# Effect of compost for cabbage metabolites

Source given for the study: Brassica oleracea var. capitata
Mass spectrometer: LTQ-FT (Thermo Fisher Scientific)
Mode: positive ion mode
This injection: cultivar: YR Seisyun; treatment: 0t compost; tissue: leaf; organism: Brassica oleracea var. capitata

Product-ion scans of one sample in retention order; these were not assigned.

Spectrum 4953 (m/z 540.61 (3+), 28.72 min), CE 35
MZ & Height \\
208.03 & 16 \\
295.25 & 27 \\
396.75 & 19 \\
404.94 & 23 \\
456.86 & 22 \\
467.26 & 19 \\
491.51 & 34 \\
498.41 & 16 \\
505.67 & 17 \\
509.65 & 72 \\
522.28 & 45 \\
523.18 & 47 \\
525.65 & 69 \\
529.63 & 50 \\
533.42 & 21 \\
624.11 & 27 \\
680.47 & 148 \\
728.65 & 21 \\
736.61 & 999 \\
737.32 & 52 \\
808.27 & 56 \\
1221.95 & 21 \\

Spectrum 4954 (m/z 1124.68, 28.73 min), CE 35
MZ & Height \\
863.55 & 26 \\
864.70 & 17 \\
898.53 & 20 \\
899.50 & 15 \\
948.65 & 12 \\
994.60 & 66 \\
995.60 & 75 \\
1037.64 & 34 \\
1038.64 & 34 \\
1061.75 & 15 \\
1062.85 & 10 \\
1065.67 & 999 \\
1066.62 & 918 \\
1095.65 & 33 \\
1096.66 & 42 \\
1105.67 & 209 \\
1106.63 & 236 \\

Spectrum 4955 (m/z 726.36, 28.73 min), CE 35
MZ & Height \\
267.46 & 69 \\
338.01 & 157 \\
428.59 & 92 \\
438.35 & 124 \\
608.31 & 77 \\
609.26 & 278 \\
610.26 & 148 \\
613.11 & 67 \\
613.81 & 81 \\
618.35 & 153 \\
626.92 & 694 \\
627.83 & 394 \\
628.48 & 77 \\
630.27 & 77 \\
640.48 & 78 \\
642.23 & 129 \\
665.23 & 103 \\
673.38 & 253 \\
676.20 & 74 \\
688.04 & 100 \\
691.53 & 67 \\
708.23 & 999 \\

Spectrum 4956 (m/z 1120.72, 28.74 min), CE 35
MZ & Height \\
565.24 & 91 \\
653.99 & 85 \\
765.86 & 297 \\
777.90 & 171 \\
790.06 & 309 \\
875.53 & 125 \\
877.80 & 229 \\
878.49 & 222 \\
879.66 & 505 \\
964.67 & 207 \\
968.48 & 76 \\
981.20 & 839 \\
990.06 & 557 \\
994.74 & 872 \\
1007.56 & 495 \\
1010.57 & 778 \\
1062.78 & 669 \\
1077.72 & 168 \\
1093.66 & 999 \\
1094.27 & 486 \\

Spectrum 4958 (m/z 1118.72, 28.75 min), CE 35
MZ & Height \\
486.58 & 552 \\
573.16 & 349 \\
840.71 & 594 \\
874.14 & 873 \\
894.25 & 432 \\
900.59 & 987 \\
956.45 & 556 \\
976.29 & 999 \\
1084.41 & 990 \\
1100.42 & 671 \\

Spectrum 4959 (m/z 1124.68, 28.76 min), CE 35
MZ & Height \\
863.48 & 25 \\
864.50 & 16 \\
881.57 & 10 \\
898.59 & 18 \\
899.58 & 11 \\
948.68 & 12 \\
994.62 & 76 \\
995.68 & 63 \\
1037.67 & 30 \\
1038.70 & 33 \\
1062.70 & 15 \\
1065.68 & 999 \\
1066.67 & 911 \\
1095.59 & 34 \\
1096.71 & 36 \\
1105.69 & 235 \\
1106.62 & 218 \\

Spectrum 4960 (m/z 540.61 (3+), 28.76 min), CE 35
MZ & Height \\
191.04 & 442 \\
279.39 & 235 \\
302.30 & 89 \\
378.13 & 174 \\
378.83 & 97 \\
401.30 & 165 \\
456.07 & 89 \\
472.26 & 105 \\
483.95 & 552 \\
485.33 & 159 \\
497.34 & 96 \\
517.12 & 641 \\
522.36 & 999 \\
523.26 & 213 \\
524.68 & 81 \\
526.53 & 135 \\
555.13 & 219 \\
626.38 & 520 \\
706.74 & 995 \\
736.30 & 535 \\
808.60 & 213 \\
994.75 & 323 \\

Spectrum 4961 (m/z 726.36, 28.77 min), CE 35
MZ & Height \\
267.48 & 133 \\
347.44 & 123 \\
405.53 & 97 \\
418.14 & 103 \\
450.31 & 125 \\
506.13 & 162 \\
540.59 & 74 \\
563.04 & 237 \\
564.20 & 110 \\
574.87 & 177 \\
592.47 & 141 \\
595.56 & 273 \\
609.34 & 999 \\
627.39 & 80 \\
628.76 & 172 \\
635.78 & 211 \\
636.45 & 172 \\
645.27 & 97 \\
648.57 & 240 \\
686.52 & 162 \\
697.77 & 180 \\
708.12 & 572 \\

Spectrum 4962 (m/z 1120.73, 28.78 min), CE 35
MZ & Height \\
473.50 & 293 \\
523.73 & 521 \\
555.28 & 212 \\
583.39 & 198 \\
666.06 & 779 \\
738.71 & 289 \\
765.51 & 999 \\
781.51 & 166 \\
796.50 & 490 \\
797.46 & 227 \\
857.89 & 210 \\
877.90 & 351 \\
879.01 & 253 \\
879.91 & 381 \\
912.82 & 179 \\
983.49 & 226 \\
989.98 & 400 \\
1007.52 & 508 \\
1010.55 & 456 \\
1093.49 & 893 \\
1094.24 & 226 \\
1105.91 & 472 \\

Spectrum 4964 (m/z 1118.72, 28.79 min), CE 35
MZ & Height \\
665.99 & 400 \\
826.61 & 137 \\
890.37 & 287 \\
935.57 & 146 \\
939.58 & 207 \\
945.35 & 999 \\
988.19 & 340 \\
989.83 & 732 \\
996.72 & 321 \\
1075.61 & 289 \\
1100.79 & 216 \\

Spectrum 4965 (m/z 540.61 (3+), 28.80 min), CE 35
MZ & Height \\
192.02 & 144 \\
327.27 & 480 \\
397.60 & 133 \\
415.45 & 167 \\
436.23 & 111 \\
448.17 & 250 \\
481.86 & 144 \\
484.54 & 228 \\
493.52 & 117 \\
509.00 & 33 \\
510.71 & 347 \\
512.52 & 220 \\
516.39 & 201 \\
522.39 & 263 \\
523.44 & 190 \\
736.41 & 999 \\

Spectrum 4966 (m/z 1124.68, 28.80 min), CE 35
MZ & Height \\
863.50 & 24 \\
864.50 & 24 \\
898.55 & 18 \\
899.60 & 12 \\
949.59 & 13 \\
994.59 & 71 \\
995.61 & 73 \\
1037.66 & 43 \\
1038.64 & 40 \\
1061.79 & 11 \\
1062.82 & 17 \\
1065.65 & 999 \\
1066.64 & 984 \\
1095.60 & 36 \\
1096.73 & 41 \\
1105.65 & 225 \\
1106.63 & 281 \\

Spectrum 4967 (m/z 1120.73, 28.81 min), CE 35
MZ & Height \\
606.27 & 118 \\
636.39 & 172 \\
651.52 & 148 \\
666.36 & 205 \\
712.27 & 181 \\
722.49 & 167 \\
747.51 & 275 \\
752.47 & 224 \\
765.45 & 288 \\
778.27 & 705 \\
841.40 & 187 \\
889.98 & 400 \\
962.50 & 514 \\
964.59 & 276 \\
970.20 & 303 \\
990.11 & 999 \\
1007.54 & 425 \\
1010.66 & 253 \\
1075.17 & 629 \\
1075.85 & 138 \\
1077.51 & 320 \\
1093.50 & 691 \\

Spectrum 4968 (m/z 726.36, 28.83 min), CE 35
MZ & Height \\
327.02 & 366 \\
340.02 & 308 \\
349.02 & 359 \\
398.13 & 172 \\
423.51 & 409 \\
488.35 & 221 \\
509.19 & 259 \\
515.19 & 173 \\
526.51 & 221 \\
564.72 & 454 \\
569.21 & 151 \\
609.30 & 421 \\
612.37 & 213 \\
613.59 & 668 \\
623.33 & 505 \\
627.18 & 999 \\
628.30 & 343 \\
648.00 & 349 \\
652.10 & 258 \\
654.75 & 286 \\
707.89 & 292 \\
708.52 & 423 \\

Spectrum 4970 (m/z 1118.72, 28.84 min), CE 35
MZ & Height \\
486.42 & 396 \\
509.27 & 478 \\
584.46 & 476 \\
776.57 & 541 \\
794.66 & 173 \\
795.69 & 121 \\
989.71 & 969 \\
1002.47 & 241 \\
1060.60 & 999 \\
1076.69 & 363 \\
1082.04 & 338 \\
1096.64 & 299 \\

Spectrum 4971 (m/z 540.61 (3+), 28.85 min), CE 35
MZ & Height \\
178.21 & 238 \\
191.22 & 165 \\
229.32 & 94 \\
298.25 & 344 \\
309.68 & 395 \\
378.25 & 102 \\
381.42 & 301 \\
419.29 & 342 \\
428.50 & 613 \\
433.90 & 234 \\
440.24 & 206 \\
442.99 & 562 \\
457.02 & 247 \\
474.61 & 995 \\
492.50 & 769 \\
508.27 & 303 \\
513.21 & 471 \\
516.75 & 216 \\
522.22 & 455 \\
523.15 & 999 \\
736.41 & 495 \\
985.55 & 342 \\

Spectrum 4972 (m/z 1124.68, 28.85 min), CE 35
MZ & Height \\
863.47 & 21 \\
864.51 & 23 \\
898.64 & 19 \\
899.60 & 14 \\
949.57 & 14 \\
994.63 & 53 \\
995.68 & 71 \\
1037.76 & 38 \\
1038.73 & 30 \\
1062.66 & 15 \\
1065.70 & 772 \\
1066.65 & 999 \\
1095.51 & 26 \\
1096.67 & 41 \\
1105.64 & 188 \\
1106.71 & 234 \\

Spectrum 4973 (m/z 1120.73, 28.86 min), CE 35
MZ & Height \\
449.77 & 256 \\
649.68 & 227 \\
670.68 & 324 \\
790.02 & 234 \\
797.71 & 274 \\
798.98 & 305 \\
801.56 & 337 \\
862.59 & 726 \\
879.52 & 376 \\
890.09 & 580 \\
948.71 & 370 \\
964.79 & 598 \\
994.66 & 473 \\
1008.01 & 370 \\
1010.44 & 253 \\
1022.55 & 361 \\
1025.54 & 303 \\
1046.70 & 296 \\
1056.90 & 522 \\
1084.20 & 330 \\
1093.72 & 999 \\
1102.09 & 585 \\

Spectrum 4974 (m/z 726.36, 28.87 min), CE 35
MZ & Height \\
289.28 & 442 \\
330.31 & 260 \\
364.21 & 328 \\
367.17 & 223 \\
400.35 & 222 \\
465.58 & 194 \\
500.37 & 546 \\
518.11 & 476 \\
545.37 & 244 \\
589.39 & 175 \\
597.68 & 343 \\
609.33 & 999 \\
613.68 & 179 \\
621.55 & 310 \\
627.69 & 331 \\
628.58 & 490 \\
672.45 & 184 \\
688.09 & 341 \\
690.76 & 425 \\
706.83 & 190 \\
707.64 & 241 \\
708.35 & 597 \\

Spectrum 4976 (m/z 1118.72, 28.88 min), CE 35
MZ & Height \\
647.04 & 106 \\
766.59 & 275 \\
780.64 & 284 \\
815.32 & 370 \\
901.43 & 96 \\
1088.78 & 999 \\
1090.73 & 281 \\
1100.26 & 49 \\
1101.76 & 58 \\

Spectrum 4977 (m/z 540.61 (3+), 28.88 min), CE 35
MZ & Height \\
221.98 & 63 \\
227.05 & 127 \\
288.35 & 125 \\
309.93 & 51 \\
369.43 & 197 \\
379.46 & 51 \\
382.39 & 22 \\
432.35 & 63 \\
440.17 & 37 \\
466.35 & 260 \\
473.34 & 166 \\
494.21 & 199 \\
522.12 & 356 \\
523.63 & 109 \\
524.35 & 46 \\
527.93 & 96 \\
531.16 & 66 \\
533.38 & 173 \\
626.45 & 182 \\
736.36 & 999 \\
775.59 & 25 \\

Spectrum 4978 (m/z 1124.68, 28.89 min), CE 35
MZ & Height \\
863.56 & 17 \\
864.60 & 22 \\
898.64 & 18 \\
899.64 & 17 \\
948.84 & 12 \\
949.70 & 10 \\
994.53 & 70 \\
995.58 & 64 \\
1037.66 & 35 \\
1038.64 & 43 \\
1062.67 & 19 \\
1065.63 & 897 \\
1066.64 & 999 \\
1067.55 & 21 \\
1095.68 & 34 \\
1096.66 & 40 \\
1105.66 & 219 \\
1106.65 & 212 \\

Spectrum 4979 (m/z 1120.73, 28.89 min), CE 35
MZ & Height \\
540.54 & 69 \\
620.38 & 62 \\
651.61 & 56 \\
662.36 & 78 \\
671.59 & 57 \\
760.58 & 74 \\
785.46 & 63 \\
840.05 & 78 \\
869.89 & 100 \\
878.21 & 362 \\
890.16 & 203 \\
933.93 & 272 \\
940.38 & 464 \\
948.47 & 221 \\
961.90 & 79 \\
966.66 & 57 \\
989.95 & 813 \\
992.27 & 176 \\
1007.47 & 999 \\
1082.17 & 301 \\
1082.89 & 80 \\
1093.83 & 665 \\

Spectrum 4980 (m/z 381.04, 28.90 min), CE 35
MZ & Height \\
312.01 & 285 \\
312.98 & 999 \\

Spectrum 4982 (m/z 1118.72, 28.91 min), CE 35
MZ & Height \\
422.17 & 68 \\
587.47 & 102 \\
591.92 & 278 \\
664.56 & 184 \\
681.41 & 79 \\
818.58 & 253 \\
836.47 & 195 \\
956.31 & 999 \\
1076.87 & 85 \\
1100.08 & 501 \\

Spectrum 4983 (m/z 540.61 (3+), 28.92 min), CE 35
MZ & Height \\
193.06 & 999 \\
250.29 & 279 \\
259.28 & 180 \\
374.18 & 197 \\
379.18 & 525 \\
391.26 & 150 \\
407.25 & 188 \\
409.30 & 316 \\
412.14 & 243 \\
442.67 & 377 \\
453.61 & 439 \\
469.33 & 455 \\
486.41 & 196 \\
491.94 & 793 \\
505.20 & 248 \\
512.29 & 596 \\
518.16 & 631 \\
520.05 & 259 \\
522.52 & 301 \\
523.29 & 271 \\
524.23 & 268 \\
736.66 & 867 \\

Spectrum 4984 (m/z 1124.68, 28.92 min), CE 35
MZ & Height \\
863.58 & 19 \\
864.62 & 19 \\
881.59 & 12 \\
898.65 & 19 \\
899.59 & 20 \\
949.57 & 12 \\
994.58 & 62 \\
995.63 & 74 \\
1037.80 & 45 \\
1038.75 & 37 \\
1062.62 & 13 \\
1065.67 & 865 \\
1066.64 & 999 \\
1067.68 & 11 \\
1095.59 & 26 \\
1096.60 & 33 \\
1105.68 & 211 \\
1106.65 & 248 \\

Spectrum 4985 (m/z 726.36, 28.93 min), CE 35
MZ & Height \\
315.30 & 213 \\
372.61 & 389 \\
443.23 & 250 \\
465.24 & 234 \\
482.40 & 388 \\
488.09 & 217 \\
494.37 & 413 \\
514.52 & 207 \\
573.15 & 400 \\
578.19 & 340 \\
582.41 & 287 \\
596.22 & 249 \\
609.27 & 398 \\
627.11 & 538 \\
628.00 & 873 \\
628.88 & 401 \\
644.57 & 477 \\
661.97 & 207 \\
680.78 & 310 \\
707.71 & 268 \\
708.32 & 999 \\
717.85 & 200 \\

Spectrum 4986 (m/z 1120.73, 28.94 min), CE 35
MZ & Height \\
434.03 & 289 \\
587.74 & 198 \\
638.30 & 217 \\
738.07 & 305 \\
778.24 & 329 \\
781.62 & 122 \\
784.49 & 169 \\
798.38 & 200 \\
829.16 & 222 \\
836.75 & 133 \\
858.30 & 225 \\
877.97 & 254 \\
890.07 & 468 \\
958.09 & 136 \\
964.71 & 517 \\
972.31 & 122 \\
990.02 & 924 \\
994.67 & 421 \\
1007.89 & 214 \\
1010.61 & 999 \\
1035.53 & 139 \\
1093.51 & 750 \\

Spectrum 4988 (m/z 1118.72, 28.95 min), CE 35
MZ & Height \\
613.43 & 168 \\
618.24 & 264 \\
672.24 & 268 \\
734.80 & 38 \\
794.61 & 289 \\
826.67 & 486 \\
827.37 & 264 \\
883.84 & 498 \\
892.38 & 250 \\
902.55 & 280 \\
913.56 & 157 \\
938.15 & 63 \\
956.35 & 999 \\
1100.70 & 168 \\
